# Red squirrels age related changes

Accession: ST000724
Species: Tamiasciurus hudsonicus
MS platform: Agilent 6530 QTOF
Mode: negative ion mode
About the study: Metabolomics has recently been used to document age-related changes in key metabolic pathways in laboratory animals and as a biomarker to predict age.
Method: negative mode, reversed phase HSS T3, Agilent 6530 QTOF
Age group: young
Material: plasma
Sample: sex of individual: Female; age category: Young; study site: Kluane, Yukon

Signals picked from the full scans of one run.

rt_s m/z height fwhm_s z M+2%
1502 750.542 5.7e3 6 - -
1502 599.491 1.1e3 6 1 -
1502 984.547 9.8e2 3 - -
1503 712.529 5.6e3 4 1 -
1503 649.460 3.7e3 5 1 42
1503 778.542 2.1e3 4 1 -
1503 753.555 1.3e3 4 - -
1503 148.934 1.0e3 6 - -
1504 940.535 2.1e3 7 1 32
1505 794.567 1.9e3 5 1 -
1505 754.542 2.5e3 6 1 -
1506 914.471 1.9e3 2 1 -
1506 835.531 1.4e3 8 - -
1507 283.262 1.0e3 10 - -
1508 770.562 2.7e3 8 1 17
1508 818.576 1.3e3 6 1 -
1508 816.564 1.3e3 4 1 -
1508 642.569 1.1e3 9 - -
1509 712.529 5.2e3 5 1 -
1509 890.481 1.5e3 3 1 69
1509 816.557 1.3e3 5 1 -
1510 824.569 1.2e3 11 - -
1510 714.545 3.7e3 3 1 28
1511 842.468 1.1e3 3 1 -
1511 750.545 5.6e3 7 1 19
1511 810.528 3.6e3 6 1 -
1511 780.556 1.5e3 5 1 25
1512 774.544 6.0e3 5 1 -
1512 916.540 3.0e3 13 1 29
1512 800.621 1.1e3 7 - -
1512 600.513 4.1e3 5 1 41
1513 842.591 2.4e3 6 1 -
1513 902.528 1.1e3 11 1 -
1514 793.554 1.5e3 4 - -
1514 960.551 1.5e3 11 - -
1514 102.941 1.4e3 4 - -
1514 956.976 1.1e3 10 - -
1514 922.579 2.9e3 9 1 -
1514 900.583 2.5e3 11 1 -
1514 859.536 2.5e3 10 - -
1514 102.945 1.4e3 4 - -
1514 826.595 1.2e3 5 - -
1514 164.925 1.1e3 5 - -
1515 948.591 2.7e3 5 1 34
1515 889.566 2.2e3 19 - -
1515 870.579 1.9e3 5 1 74
1515 966.564 3.3e3 10 1 -
1515 861.663 1.7e3 6 - -
1515 788.581 1.2e3 4 - -
1515 756.554 9.8e2 15 1 -
1516 226.978 1.5e3 45 - -
1516 187.941 1.1e3 9 - -
1516 219.955 1.0e3 13 - -
1516 231.931 3.3e3 58 - -
1516 860.540 1.5e3 11 - -
1516 159.977 1.1e3 6 - -
1517 700.529 1.6e3 6 1 -
1517 810.549 1.4e3 6 1 -
1517 187.943 9.7e2 5 - -
1517 858.615 5.7e3 5 - -
1517 845.581 1.0e3 5 - -
1518 886.572 3.2e3 6 - -
1518 848.581 2.1e3 7 - -
1518 890.555 1.4e3 11 - -
1518 926.598 1.4e3 5 - -
1518 828.580 1.2e3 14 - -
1518 198.931 9.8e2 9 - -
1518 859.570 2.7e3 2 - -
1518 808.565 2.1e3 5 1 -
1518 467.447 1.6e3 4 - -
1518 802.583 1.4e3 7 - -
1518 376.926 1.2e3 18 - -
1518 120.909 1.1e3 11 - -
1518 984.534 1.0e3 12 1 -
1519 362.946 3.2e3 67 - -
1519 203.972 2.7e3 63 - -
1519 207.923 2.4e3 9 - -
1519 428.187 1.4e3 12 1 -
1519 956.541 1.2e3 11 1 -
1519 215.957 1.1e3 55 - -
1519 456.217 1.1e3 8 - -
1519 205.840 1.0e3 7 - -
1519 954.560 9.8e2 10 - -
1520 833.537 2.8e3 2 - -
1520 804.575 1.7e3 7 1 53
1520 982.548 1.1e3 6 - -
1520 883.552 1.6e3 5 1 -
1520 180.972 1.3e3 45 - -
1520 242.943 1.2e3 19 - -
1520 207.835 1.1e3 5 - -
1520 201.889 1.1e3 8 - -
1520 352.918 1.0e3 6 - -
1521 863.598 1.9e3 3 1 44
1521 255.233 1.1e3 12 - -
1521 363.947 1.0e3 31 - -
1521 221.903 9.6e2 9 - -
1521 862.581 2.9e3 4 - -
1521 153.869 2.3e3 7 - -
1521 698.595 1.1e3 6 1 -
1522 784.517 1.2e3 3 1 38
